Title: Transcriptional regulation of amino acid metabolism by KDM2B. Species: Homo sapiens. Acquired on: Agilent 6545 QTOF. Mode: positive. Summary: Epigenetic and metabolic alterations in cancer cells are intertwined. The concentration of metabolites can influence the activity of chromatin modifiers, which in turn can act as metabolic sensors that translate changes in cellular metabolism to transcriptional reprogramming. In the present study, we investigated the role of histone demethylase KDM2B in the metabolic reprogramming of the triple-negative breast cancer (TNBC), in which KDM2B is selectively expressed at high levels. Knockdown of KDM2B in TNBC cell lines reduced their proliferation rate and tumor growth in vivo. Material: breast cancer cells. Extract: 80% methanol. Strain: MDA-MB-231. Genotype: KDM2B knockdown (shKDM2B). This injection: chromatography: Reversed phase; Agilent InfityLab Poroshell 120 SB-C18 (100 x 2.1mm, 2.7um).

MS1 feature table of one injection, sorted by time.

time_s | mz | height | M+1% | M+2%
72 | 468.7445 | 7.6e5 | - | -
72 | 470.6954 | 7.5e5 | - | -
72 | 676.5527 | 7.5e5 | - | -
72 | 632.5943 | 7.4e5 | - | -
72 | 412.7378 | 7.3e5 | - | -
72 | 630.5954 | 6.7e5 | - | -
72 | 504.6282 | 6.7e5 | - | -
72 | 664.5265 | 6.7e5 | - | -
72 | 244.8694 | 6.5e5 | - | -
72 | 532.6492 | 6.4e5 | - | -
72 | 474.6902 | 6.1e5 | - | -
72 | 401.9116 | 6.1e5 | - | -
72 | 584.6614 | 5.9e5 | - | -
72 | 302.8282 | 5.7e5 | - | -
72 | 245.2328 | 5.6e5 | - | -
72 | 642.6241 | 5.6e5 | - | -
72 | 690.5533 | 5.4e5 | - | -
72 | 612.6043 | 4.8e5 | - | -
72 | 786.4363 | 4.7e5 | - | -
72 | 668.5217 | 4.6e5 | - | -
72 | 304.8249 | 4.4e5 | - | -
72 | 544.6143 | 4.3e5 | - | -
72 | 528.6559 | 4.2e5 | - | -
72 | 622.5443 | 4.2e5 | - | -
72 | 115.0365 | 4.1e5 | - | -
72 | 343.9537 | 4.1e5 | - | -
72 | 588.6100 | 3.7e5 | - | -
72 | 166.9338 | 3.7e5 | - | -
72 | 864.4252 | 3.1e5 | - | -
72 | 519.8270 | 2.9e5 | - | -
72 | 204.2261 | 2.9e5 | - | -
72 | 98.0215 | 2.7e5 | - | -
72 | 848.4316 | 2.6e5 | - | -
72 | 182.9017 | 2.5e5 | - | -
72 | 724.4833 | 1.8e5 | - | -
72 | 606.5676 | 1.6e6 | - | -
72 | 151.0473 | 1.5e6 | - | -
72 | 782.4399 | 1.5e6 | - | -
72 | 225.0340 | 1.2e6 | - | -
72 | 608.5661 | 1.2e6 | - | -
72 | 329.9223 | 1.1e6 | - | -
72 | 780.4449 | 1.1e6 | - | -
72 | 250.9949 | 1.1e6 | - | -
72 | 364.9151 | 9.7e5 | - | -
72 | 202.9031 | 9.3e5 | - | -
72 | 308.9536 | 9.3e5 | - | -
72 | 328.9977 | 9.2e5 | - | -
72 | 331.9193 | 8.2e5 | - | -
72 | 197.1004 | 7.9e5 | - | -
72 | 506.6258 | 7.6e5 | - | -
72 | 150.0132 | 7.6e5 | - | -
72 | 424.8710 | 7.5e5 | - | -
72 | 338.0493 | 7.3e5 | - | -
72 | 155.0423 | 7.1e5 | - | -
72 | 403.9094 | 6.7e5 | - | -
72 | 389.8775 | 6.6e5 | - | -
72 | 447.8364 | 6.4e5 | - | -
72 | 422.8742 | 6.3e5 | - | -
72 | 128.0315 | 5.9e5 | - | -
72 | 842.4424 | 5.5e5 | - | -
72 | 778.4470 | 5.5e5 | - | -
72 | 844.4412 | 5.2e5 | - | -
72 | 634.5895 | 5.2e5 | - | -
72 | 564.5834 | 5.2e5 | - | -
72 | 445.8403 | 5.1e5 | - | -
72 | 381.9273 | 4.7e5 | - | -
72 | 124.0367 | 4.2e5 | - | -
72 | 416.7315 | 4.1e5 | - | -
72 | 505.7954 | 3.5e5 | - | -
72 | 210.1570 | 3.3e5 | - | -
72 | 858.4171 | 3.3e5 | - | -
72 | 800.4118 | 3.2e5 | - | -
72 | 846.4354 | 3.2e5 | - | -
72 | 497.8428 | 3.1e5 | - | -
72 | 337.9036 | 3.0e5 | - | -
72 | 281.9426 | 3.0e5 | - | -
72 | 177.0242 | 1.7e5 | - | -
73 | 145.9849 | 1.3e6 | - | -
73 | 494.8408 | 1.2e6 | - | -
73 | 273.9610 | 1.1e6 | - | -
73 | 106.0499 | 1.0e6 | - | -
73 | 368.9565 | 1.0e6 | - | -
73 | 124.9374 | 7.6e5 | - | -
73 | 367.1384 | 7.3e5 | - | -
73 | 492.8449 | 7.2e5 | - | -
73 | 426.9160 | 6.0e5 | - | -
73 | 556.8408 | 5.6e5 | - | -
73 | 451.8782 | 5.0e5 | - | -
73 | 393.9196 | 4.5e5 | - | -
73 | 229.9795 | 3.3e5 | - | -
73 | 509.8373 | 3.3e5 | - | -
73 | 223.9844 | 3.3e5 | - | -
73 | 370.9538 | 3.2e5 | - | -
73 | 307.6520 | 3.2e5 | - | -
73 | 428.9124 | 3.2e5 | - | -
73 | 392.9009 | 3.0e5 | - | -
73 | 399.9055 | 2.8e5 | - | -
73 | 394.8981 | 2.1e5 | - | -
73 | 160.9198 | 2.0e5 | - | -
74 | 391.9222 | 1.4e6 | - | -
